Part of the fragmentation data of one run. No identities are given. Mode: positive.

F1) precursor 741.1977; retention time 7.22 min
(73.0132,7)
(147.0419,9)
(149.0210,26)
(167.0337,36)
(221.0672,9)
(225.0253,18)
(239.0786,30)
(281.0382,22)
(284.9979,10)
(299.0500,100)
(300.0495,29)
(301.0479,16)
(341.0089,11)
(344.9679,15)
(355.0598,16)
(359.0197,50)
(360.0204,15)
(361.0187,12)
(415.0300,22)
(416.0306,10)
(417.0279,6)
(429.0819,7)

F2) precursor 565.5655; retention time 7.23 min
(281.2813,15)
(282.2663,94)
(283.2700,32)
(284.2749,2)
(299.2925,22)
(300.2967,5)
(309.3149,16)
(310.2992,100)
(311.3018,26)
(312.3036,5)
(327.3268,19)
(328.3315,5)
(565.5629,6)

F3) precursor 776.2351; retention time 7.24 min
(149.0209,8)
(167.0336,10)
(223.0466,30)
(225.0267,14)
(281.0379,11)
(284.9970,27)
(297.0699,9)
(299.0499,53)
(300.0497,15)
(301.0479,8)
(341.0081,11)
(355.0609,100)
(356.0617,38)
(357.0587,20)
(359.0197,41)
(360.0208,14)
(361.0184,10)
(371.0929,27)
(372.0932,10)
(373.0839,8)
(429.0826,19)
(430.0833,9)

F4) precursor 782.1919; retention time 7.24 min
(223.0463,7)
(224.0478,3)
(225.0308,3)
(284.9971,5)
(285.9973,4)
(286.9942,4)
(299.0506,10)
(300.0509,7)
(301.0478,9)
(355.0606,13)
(356.0619,13)
(357.0588,19)
(358.0590,9)
(359.0193,6)
(360.0211,5)
(361.0173,8)
(362.0178,4)
(371.0931,3)
(372.0925,3)
(373.0903,5)
(431.0804,5)
(782.1918,100)

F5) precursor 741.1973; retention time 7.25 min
(73.0130,8)
(147.0414,8)
(149.0209,28)
(167.0335,36)
(221.0671,10)
(225.0264,24)
(239.0791,29)
(240.0800,7)
(281.0378,24)
(284.9971,11)
(299.0498,100)
(300.0505,29)
(301.0482,14)
(341.0077,13)
(344.9668,17)
(355.0607,18)
(359.0197,54)
(360.0209,18)
(361.0169,10)
(415.0304,24)
(416.0308,9)
(429.0829,8)

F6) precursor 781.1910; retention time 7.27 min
(167.0333,5)
(223.0468,11)
(224.0475,5)
(225.0285,6)
(284.9970,10)
(285.9976,6)
(286.9947,5)
(299.0504,18)
(300.0509,9)
(301.0480,10)
(355.0609,27)
(356.0617,20)
(357.0594,25)
(358.0595,6)
(359.0198,12)
(360.0200,8)
(361.0181,11)
(371.0927,6)
(372.0935,5)
(373.0899,7)
(431.0809,6)
(781.1908,100)

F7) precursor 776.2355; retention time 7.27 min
(149.0210,8)
(167.0338,10)
(223.0467,32)
(224.0475,7)
(225.0269,15)
(281.0384,12)
(284.9970,27)
(297.0703,9)
(299.0502,55)
(300.0505,16)
(301.0476,8)
(341.0086,11)
(355.0610,100)
(356.0618,39)
(357.0591,22)
(359.0199,43)
(360.0205,14)
(361.0183,9)
(371.0929,27)
(372.0937,10)
(429.0830,20)
(430.0838,10)

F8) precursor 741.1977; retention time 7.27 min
(73.0129,7)
(147.0414,8)
(149.0209,28)
(167.0333,33)
(221.0672,8)
(225.0263,20)
(239.0791,27)
(281.0382,23)
(282.0387,7)
(284.9972,10)
(299.0499,100)
(300.0505,26)
(301.0481,15)
(341.0086,13)
(344.9671,16)
(355.0610,15)
(359.0198,49)
(360.0202,18)
(361.0177,11)
(415.0305,22)
(416.0309,9)
(429.0819,7)

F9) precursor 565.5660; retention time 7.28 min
(281.2826,15)
(282.2663,95)
(283.2698,28)
(284.2736,2)
(299.2925,19)
(300.2961,3)
(309.3149,17)
(310.2991,100)
(311.3032,23)
(312.3075,3)
(327.3262,16)
(328.3298,4)
(565.5668,4)

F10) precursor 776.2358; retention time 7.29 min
(73.0128,8)
(149.0216,8)
(167.0337,12)
(223.0467,34)
(225.0268,15)
(281.0383,12)
(284.9972,30)
(297.0705,8)
(299.0502,54)
(300.0506,16)
(301.0482,8)
(341.0078,10)
(355.0613,100)
(356.0619,36)
(357.0591,20)
(359.0198,47)
(360.0210,14)
(361.0183,9)
(371.0930,23)
(372.0945,9)
(429.0834,19)
(430.0834,9)

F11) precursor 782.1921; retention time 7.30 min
(167.0335,3)
(223.0467,5)
(224.0471,4)
(225.0285,4)
(284.9978,7)
(285.9973,4)
(286.9952,6)
(299.0503,11)
(300.0502,7)
(301.0479,9)
(302.0478,3)
(355.0614,13)
(356.0618,12)
(357.0590,19)
(358.0595,9)
(359.0206,6)
(360.0214,6)
(361.0185,9)
(372.0917,4)
(373.0901,4)
(431.0804,3)
(782.1917,100)

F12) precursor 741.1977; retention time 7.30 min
(73.0129,7)
(147.0416,11)
(149.0204,25)
(167.0341,38)
(221.0659,9)
(225.0264,19)
(239.0793,27)
(240.0781,7)
(281.0383,22)
(284.9966,9)
(299.0499,100)
(300.0511,24)
(301.0479,16)
(341.0090,10)
(344.9670,18)
(355.0626,17)
(359.0196,51)
(360.0203,16)
(361.0176,11)
(415.0303,20)
(416.0309,6)
(429.0833,7)

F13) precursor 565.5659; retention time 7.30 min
(281.2833,16)
(282.2668,96)
(283.2707,23)
(284.2742,2)
(299.2949,17)
(300.2965,3)
(309.3153,16)
(310.2998,100)
(311.3036,24)
(312.3054,4)
(327.3266,17)
(328.3314,3)
(565.5645,4)

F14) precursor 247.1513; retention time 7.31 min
(83.0289,5)
(84.0265,2)
(98.0289,4)
(107.0312,12)
(120.0536,4)
(124.0602,100)
(148.0626,19)
(153.0407,2)
(154.0507,6)
(165.0931,13)
(186.0676,2)

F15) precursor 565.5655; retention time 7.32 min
(281.2816,12)
(282.2666,100)
(283.2698,20)
(284.2723,2)
(299.2941,20)
(300.2991,4)
(309.3150,15)
(310.2997,90)
(311.3026,23)
(312.3049,2)
(327.3260,17)
(328.3303,6)
(565.5657,5)

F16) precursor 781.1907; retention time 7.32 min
(73.0127,5)
(167.0331,6)
(223.0469,11)
(224.0468,6)
(225.0420,5)
(281.0389,5)
(284.9973,10)
(299.0517,21)
(300.0511,13)
(301.0479,12)
(355.0614,26)
(356.0634,21)
(357.0589,28)
(358.0586,5)
(359.0199,12)
(360.0201,10)
(361.0174,12)
(372.0918,7)
(373.0875,7)
(429.0812,5)
(431.0822,6)
(781.1911,100)

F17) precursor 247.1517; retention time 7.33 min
(65.9994,2)
(83.0271,4)
(107.0306,9)
(120.0537,9)
(124.0605,100)
(125.0640,9)
(148.0627,26)
(149.0661,3)
(154.0491,6)
(165.0914,14)
(189.0922,2)

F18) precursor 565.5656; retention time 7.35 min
(281.2827,16)
(282.2664,100)
(283.2697,22)
(284.2738,2)
(299.2934,16)
(300.2975,4)
(309.3151,15)
(310.3000,94)
(311.3024,25)
(312.3098,2)
(327.3264,15)
(328.3322,4)
(565.5639,3)

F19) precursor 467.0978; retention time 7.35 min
(225.0308,7)
(251.1095,5)
(295.1382,5)
(465.2379,9)
(467.0972,100)

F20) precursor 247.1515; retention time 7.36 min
(83.0278,5)
(98.0323,3)
(103.0240,3)
(107.0305,11)
(120.0536,5)
(124.0600,100)
(125.0644,6)
(148.0635,30)
(149.0647,3)
(154.0503,4)
(165.0915,11)
(189.0918,3)

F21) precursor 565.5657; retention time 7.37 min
(281.2821,15)
(282.2664,100)
(283.2699,22)
(284.2737,3)
(299.2948,17)
(300.2973,4)
(309.3158,15)
(310.2994,99)
(311.3029,24)
(312.3051,3)
(327.3267,15)
(328.3304,4)
(565.5682,3)

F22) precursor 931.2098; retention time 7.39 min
(223.0490,3)
(225.0251,2)
(281.0329,1)
(284.9937,2)
(286.9966,1)
(299.0522,4)
(300.0490,2)
(355.0627,13)
(356.0640,11)
(357.0579,8)
(359.0190,3)
(360.0240,3)
(361.0184,2)
(371.0933,4)
(373.0842,2)
(375.0791,2)
(429.0825,6)
(430.0760,4)
(431.0796,3)
(433.0854,1)
(929.2455,2)
(931.2098,100)

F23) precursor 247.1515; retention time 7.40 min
(83.0281,7)
(107.0307,12)
(120.0520,7)
(124.0601,100)
(125.0638,4)
(148.0627,34)
(149.0742,2)
(165.0900,8)

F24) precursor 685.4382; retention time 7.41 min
(190.8826,2)
(223.0435,9)
(224.0500,2)
(225.0269,4)
(281.0351,2)
(284.9960,4)
(299.0489,12)
(300.0504,3)
(311.2870,2)
(351.1639,1)
(355.0625,8)
(356.0625,3)
(357.0572,1)
(359.0133,3)
(371.0858,2)
(429.0851,2)
(497.2617,2)
(565.5273,2)
(683.4368,2)
(683.5517,1)
(685.4365,100)

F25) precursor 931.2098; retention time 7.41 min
(223.0471,7)
(299.0476,5)
(355.0590,10)
(356.0583,7)
(357.0552,6)
(359.0169,5)
(929.2192,5)
(931.2095,100)

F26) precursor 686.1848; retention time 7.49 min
(73.0133,10)
(149.0207,7)
(167.0323,13)
(223.0463,78)
(224.0468,19)
(225.0252,43)
(266.9830,7)
(281.0383,17)
(284.9960,20)
(297.0696,12)
(298.0733,7)
(299.0495,100)
(300.0500,28)
(301.0485,11)
(355.0609,88)
(356.0628,30)
(357.0611,23)
(359.0210,28)
(360.0202,12)
(371.0954,18)
(429.0822,14)
(430.0805,9)

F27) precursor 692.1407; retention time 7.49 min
(190.8807,5)
(223.0493,10)
(224.0483,6)
(225.0450,5)
(227.0212,5)
(299.0486,6)
(300.0483,5)
(301.0494,9)
(302.0488,7)
(303.0479,3)
(309.2671,4)
(311.2819,22)
(312.2903,4)
(343.0094,3)
(355.0584,6)
(356.0619,5)
(357.0568,7)
(358.0563,6)
(431.0822,3)
(523.4775,6)
(689.4928,7)
(692.1412,100)

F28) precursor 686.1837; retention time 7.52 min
(149.0207,11)
(223.0465,70)
(224.0466,17)
(225.0245,45)
(284.9961,25)
(285.9980,9)
(299.0494,79)
(300.0521,18)
(341.0063,14)
(355.0626,100)
(356.0630,27)
(357.0558,20)
(359.0191,36)
(360.0157,14)
(371.0922,17)
(373.0764,18)
(429.0944,14)
(430.0832,18)
(627.5488,10)
(683.6119,10)
(684.6306,10)

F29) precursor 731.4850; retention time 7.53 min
(176.9780,3)
(194.9830,100)
(195.9837,5)
(537.4834,14)
(538.4893,10)
(729.5190,3)
(731.4833,15)

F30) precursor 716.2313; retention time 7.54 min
(167.0332,13)
(194.9834,13)
(223.0476,21)
(225.0267,20)
(237.0629,100)
(238.0646,22)
(281.0371,12)
(284.9981,28)
(299.0503,46)
(300.0514,13)
(311.0858,10)
(341.0092,17)
(355.0611,95)
(356.0605,36)
(357.0597,17)
(359.0195,72)
(360.0193,20)
(361.0176,12)
(371.0925,21)
(372.0917,9)
(429.0828,29)
(430.0862,11)

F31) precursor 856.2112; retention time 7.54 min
(223.0465,10)
(225.0277,5)
(284.9968,10)
(285.9980,7)
(286.9957,9)
(299.0497,16)
(300.0502,12)
(301.0482,12)
(355.0611,38)
(356.0616,25)
(357.0592,37)
(358.0597,13)
(359.0198,15)
(360.0215,10)
(361.0174,16)
(371.0945,8)
(372.0932,8)
(373.0898,10)
(430.0843,7)
(431.0812,9)
(432.0828,5)
(856.2109,100)

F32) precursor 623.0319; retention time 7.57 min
(125.9640,5)
(269.9232,6)
(287.9361,6)
(289.9302,11)
(309.9403,4)
(329.9488,5)
(331.9424,13)
(351.9512,10)
(353.9455,5)
(373.9527,5)
(393.9634,23)
(395.9608,5)
(413.9712,16)
(415.9635,13)
(455.9827,19)
(457.9789,5)
(475.9897,22)
(477.9851,46)
(540.0045,98)
(541.0037,9)
(558.0142,37)
(623.0319,100)

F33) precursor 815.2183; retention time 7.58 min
(73.0129,10)
(149.0218,19)
(167.0335,25)
(221.0685,8)
(225.0241,21)
(239.0788,50)
(240.0798,14)
(281.0388,16)
(284.9972,29)
(285.9973,8)
(299.0498,83)
(300.0507,20)
(344.9680,12)
(355.0605,100)
(356.0612,38)
(357.0572,25)
(359.0212,29)
(360.0201,9)
(361.0200,10)
(415.0278,17)
(416.0305,11)
(429.0857,9)

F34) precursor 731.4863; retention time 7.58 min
(184.0547,6)
(194.9838,100)
(195.9884,6)
(537.4844,15)
(538.4924,9)
(539.4949,3)
(559.4579,4)
(687.4394,3)
(728.0162,4)
(729.5735,4)
(731.4874,10)

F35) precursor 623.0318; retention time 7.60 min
(287.9359,4)
(289.9296,10)
(290.9171,4)
(291.9261,5)
(331.9450,12)
(333.9372,5)
(351.9522,8)
(352.9371,4)
(353.9466,5)
(373.9576,5)
(393.9634,26)
(395.9608,4)
(413.9712,17)
(415.9640,12)
(455.9822,18)
(457.9796,5)
(475.9887,23)
(477.9852,42)
(540.0034,96)
(541.0085,10)
(558.0145,29)
(623.0313,100)

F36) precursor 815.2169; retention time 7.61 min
(149.0206,29)
(167.0338,36)
(221.0663,24)
(225.0257,22)
(239.0798,55)
(240.0809,14)
(266.9874,8)
(281.0376,21)
(284.9973,31)
(285.9964,8)
(299.0496,74)
(300.0505,29)
(301.0495,12)
(344.9650,11)
(355.0604,100)
(356.0612,46)
(357.0599,23)
(359.0200,36)
(360.0205,12)
(415.0301,17)
(416.0318,9)
(418.9880,8)

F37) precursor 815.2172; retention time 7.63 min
(73.0131,9)
(149.0210,20)
(167.0335,29)
(221.0668,20)
(225.0259,21)
(239.0795,50)
(240.0803,11)
(266.9871,7)
(281.0395,14)
(284.9972,30)
(299.0498,77)
(300.0499,19)
(301.0482,12)
(344.9672,13)
(355.0610,100)
(356.0616,37)
(357.0595,21)
(359.0203,33)
(360.0195,13)
(415.0304,19)
(416.0306,7)
(418.9899,9)

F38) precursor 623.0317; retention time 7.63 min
(269.9226,4)
(289.9311,7)
(291.9250,4)
(311.9384,5)
(329.9464,4)
(331.9421,9)
(351.9524,7)
(353.9455,4)
(371.9586,4)
(373.9541,5)
(393.9629,19)
(413.9714,17)
(415.9674,11)
(455.9836,17)
(457.9754,7)
(475.9901,25)
(477.9860,36)
(478.9855,5)
(540.0037,100)
(541.0088,9)
(558.0148,26)
(623.0312,83)

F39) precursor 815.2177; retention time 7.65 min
(73.0128,10)
(149.0221,19)
(167.0341,31)
(221.0677,16)
(225.0266,23)
(239.0799,53)
(240.0805,13)
(281.0384,14)
(284.9971,32)
(299.0496,68)
(300.0508,22)
(301.0471,11)
(344.9694,10)
(355.0614,100)
(356.0626,37)
(357.0581,21)
(359.0197,29)
(360.0217,10)
(361.0172,8)
(415.0318,18)
(418.9886,9)
(429.0819,7)

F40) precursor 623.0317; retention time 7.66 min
(287.9326,5)
(289.9316,7)
(290.9153,7)
(309.9402,5)
(311.9365,5)
(329.9469,5)
(331.9440,11)
(351.9509,8)
(373.9543,5)
(393.9640,27)
(395.9568,7)
(413.9693,15)
(415.9656,13)
(455.9825,19)
(457.9812,6)
(475.9891,26)
(477.9842,44)
(540.0038,100)
(541.0042,9)
(558.0165,33)
(559.0186,5)
(623.0311,82)

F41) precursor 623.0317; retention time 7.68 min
(269.9220,6)
(274.9173,5)
(289.9313,9)
(291.9258,4)
(331.9439,10)
(333.9384,4)
(351.9520,7)
(353.9477,5)
(373.9545,7)
(391.9682,5)
(393.9636,24)
(413.9708,15)
(415.9642,15)
(455.9820,19)
(457.9785,7)
(475.9905,20)
(477.9848,40)
(478.9839,6)
(540.0038,100)
(541.0047,10)
(558.0145,34)
(623.0318,99)

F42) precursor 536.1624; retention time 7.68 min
(147.0423,8)
(149.0211,24)
(167.0336,32)
(168.0336,6)
(221.0664,4)
(223.0484,5)
(225.0274,8)
(239.0798,10)
(240.0801,4)
(281.0376,27)
(282.0378,7)
(283.0164,5)
(299.0502,100)
(300.0511,27)
(301.0474,13)
(326.9547,6)
(341.0072,5)
(344.9669,15)
(345.9650,6)
(359.0199,11)
(415.0309,17)
(416.0300,10)

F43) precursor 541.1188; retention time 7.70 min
(147.0419,2)
(149.0207,5)
(150.0215,2)
(151.0170,2)
(167.0330,6)
(168.0331,2)
(169.0319,2)
(225.0268,2)
(281.0378,2)
(282.0372,2)
(283.0343,5)
(283.2497,2)
(299.0508,10)
(300.0506,6)
(301.0486,13)
(302.0486,4)
(345.9681,2)
(346.9672,4)
(361.0192,2)
(417.0298,3)
(418.0294,2)
(541.1184,100)

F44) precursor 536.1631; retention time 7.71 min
(147.0419,6)
(149.0211,27)
(150.0223,4)
(167.0339,28)
(168.0340,6)
(221.0671,5)
(223.0471,5)
(225.0242,10)
(239.0789,11)
(281.0388,21)
(282.0390,6)
(283.0246,6)
(299.0499,100)
(300.0508,25)
(301.0471,13)
(326.9555,5)
(344.9671,19)
(345.9670,7)
(359.0189,11)
(360.0221,5)
(415.0304,13)
(416.0299,7)

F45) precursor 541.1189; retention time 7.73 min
(149.0202,4)
(150.0217,1)
(167.0319,4)
(168.0354,1)
(169.0287,1)
(227.0236,1)
(239.0777,1)
(281.0383,2)
(282.0383,1)
(283.0353,3)
(285.0139,1)
(299.0501,6)
(300.0502,5)
(301.0465,11)
(302.0470,2)
(328.9558,1)
(345.9753,1)
(346.9659,2)
(361.0182,1)
(417.0267,3)
(418.0260,2)
(541.1183,100)

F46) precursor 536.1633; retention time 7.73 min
(73.0125,4)
(147.0415,9)
(149.0215,31)
(167.0336,36)
(168.0322,4)
(223.0454,6)
(225.0260,11)
(239.0790,11)
(281.0379,27)
(282.0399,7)
(283.0200,6)
(299.0495,100)
(300.0503,29)
(301.0490,17)
(326.9564,4)
(344.9669,21)
(345.9672,9)
(346.9679,4)
(359.0178,10)
(360.0203,4)
(415.0300,16)
(416.0311,7)

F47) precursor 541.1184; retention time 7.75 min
(73.0128,1)
(147.0418,2)
(149.0207,4)
(150.0217,2)
(151.0218,2)
(167.0327,5)
(168.0347,2)
(169.0309,2)
(225.0293,1)
(239.0812,1)
(281.0380,2)
(282.0379,2)
(283.0356,3)
(285.0175,2)
(299.0505,9)
(300.0510,7)
(301.0485,15)
(302.0486,3)
(346.9665,5)
(361.0193,1)
(417.0271,3)
(541.1180,100)

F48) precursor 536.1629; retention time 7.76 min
(73.0132,5)
(147.0416,8)
(149.0212,27)
(167.0333,32)
(168.0340,5)
(221.0676,4)
(223.0465,5)
(225.0268,10)
(239.0794,10)
(281.0382,24)
(282.0387,7)
(283.0216,6)
(299.0495,100)
(300.0511,26)
(301.0479,14)
(326.9539,7)
(344.9671,19)
(345.9662,6)
(359.0195,10)
(360.0179,4)
(415.0294,12)
(416.0304,6)

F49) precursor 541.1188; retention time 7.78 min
(147.0414,1)
(149.0205,3)
(150.0233,1)
(151.0195,1)
(167.0331,4)
(168.0349,1)
(169.0302,2)
(239.0801,1)
(241.0784,1)
(281.0388,2)
(282.0392,1)
(283.0346,3)
(299.0494,5)
(300.0500,4)
(301.0487,11)
(302.0493,2)
(328.9532,1)
(344.9701,1)
(346.9645,3)
(361.0188,1)
(417.0282,2)
(541.1185,100)

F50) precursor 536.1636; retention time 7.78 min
(73.0130,4)
(147.0422,9)
(149.0212,23)
(167.0336,33)
(168.0342,5)
(223.0475,6)
(225.0253,8)
(239.0792,10)
(281.0382,24)
(282.0397,6)
(283.0216,5)
(299.0503,100)
(300.0508,26)
(301.0475,11)
(326.9586,4)
(344.9660,17)
(345.9675,6)
(359.0207,9)
(360.0218,5)
(415.0313,15)
(416.0296,8)
(417.0269,4)

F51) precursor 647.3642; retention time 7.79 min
(441.2913,1)
(442.2881,1)
(608.4224,2)
(645.3382,1)
(645.4517,1)
(645.4985,2)
(645.5961,1)
(647.3659,100)

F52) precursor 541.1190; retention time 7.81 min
(73.0139,1)
(147.0412,2)
(149.0214,4)
(150.0204,2)
(167.0331,7)
(168.0326,1)
(169.0311,2)
(225.0260,2)
(239.0794,1)
(281.0403,2)
(282.0403,1)
(283.0345,3)
(299.0505,7)
(300.0506,7)
(301.0478,11)
(302.0495,3)
(345.9670,1)
(346.9660,4)
(361.0171,2)
(417.0279,3)
(418.0250,1)
(541.1185,100)

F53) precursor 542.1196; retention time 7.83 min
(149.0207,8)
(167.0376,5)
(168.0321,5)
(181.0621,6)
(256.2491,19)
(283.0378,7)
(283.2534,10)
(284.2801,10)
(300.0493,7)
(301.0464,10)
(302.0552,5)
(311.2840,14)
(371.1543,5)
(539.2182,4)
(539.2802,4)
(540.5345,13)
(542.1204,100)

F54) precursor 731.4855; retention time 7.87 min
(176.9720,3)
(194.9832,100)
(195.9852,2)
(507.2704,3)
(537.4869,14)
(538.4891,9)
(539.4900,2)
(559.4679,4)
(687.4295,3)
(728.4440,2)
(728.5136,2)
(728.6212,2)
(729.6212,4)
(731.4852,19)

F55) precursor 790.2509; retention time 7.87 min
(167.0345,10)
(194.9830,9)
(223.0459,13)
(225.0261,12)
(237.0634,62)
(238.0646,16)
(281.0423,13)
(284.9962,27)
(299.0498,51)
(300.0533,15)
(311.0864,10)
(341.0095,8)
(355.0620,100)
(356.0630,33)
(357.0622,12)
(359.0208,38)
(360.0240,16)
(361.0166,11)
(371.0905,21)
(372.0923,9)
(429.0820,33)
(430.0894,9)

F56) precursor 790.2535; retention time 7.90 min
(167.0324,16)
(223.0467,18)
(225.0247,12)
(237.0636,73)
(238.0648,13)
(239.0689,10)
(284.9990,28)
(299.0506,54)
(300.0514,26)
(301.0469,11)
(311.0861,8)
(341.0042,14)
(355.0602,100)
(356.0635,30)
(357.0590,30)
(359.0197,47)
(360.0192,20)
(371.0925,26)
(372.0918,9)
(415.0306,8)
(429.0823,32)
(430.0809,16)

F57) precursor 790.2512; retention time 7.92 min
(149.0216,8)
(167.0342,13)
(223.0458,23)
(225.0251,16)
(237.0627,77)
(238.0653,18)
(284.9977,20)
(285.9970,8)
(299.0489,58)
(300.0514,18)
(341.0099,13)
(355.0609,100)
(356.0616,36)
(357.0591,27)
(359.0188,47)
(360.0222,15)
(361.0172,9)
(371.0918,27)
(372.0961,12)
(429.0845,23)
(430.0816,10)
(445.1174,9)

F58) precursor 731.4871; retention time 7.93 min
(123.0141,2)
(123.0920,3)
(176.9714,2)
(194.9833,100)
(195.9873,3)
(226.9370,2)
(537.4835,16)
(538.4932,8)
(559.4659,5)
(560.4792,3)
(671.5869,2)
(687.4504,3)
(728.4058,2)
(729.6079,3)
(731.4882,11)

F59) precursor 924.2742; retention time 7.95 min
(167.0341,9)
(223.0466,21)
(225.0267,10)
(281.0384,8)
(284.9970,16)
(297.0694,9)
(299.0503,38)
(300.0502,8)
(341.0081,8)
(355.0607,100)
(356.0620,32)
(357.0588,25)
(359.0188,39)
(360.0207,15)
(361.0191,9)
(371.0925,41)
(372.0925,18)
(373.0858,10)
(429.0835,34)
(430.0829,12)
(431.0811,9)
(445.1140,13)

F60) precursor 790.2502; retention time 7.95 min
(149.0215,11)
(167.0330,11)
(223.0479,13)
(225.0286,15)
(237.0630,82)
(238.0658,18)
(281.0378,13)
(284.9958,21)
(299.0485,48)
(300.0501,16)
(311.0880,9)
(341.0063,11)
(355.0602,100)
(356.0619,36)
(357.0575,17)
(359.0189,53)
(360.0179,18)
(361.0188,14)
(371.0926,21)
(372.0946,11)
(429.0837,21)
(430.0833,14)

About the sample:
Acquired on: impact HD
Preparation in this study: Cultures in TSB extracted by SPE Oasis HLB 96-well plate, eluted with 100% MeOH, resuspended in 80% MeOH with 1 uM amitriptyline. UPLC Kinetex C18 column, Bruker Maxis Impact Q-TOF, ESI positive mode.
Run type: pooled QC
Dataset: Human Skin Microbiome Isolates
Tags: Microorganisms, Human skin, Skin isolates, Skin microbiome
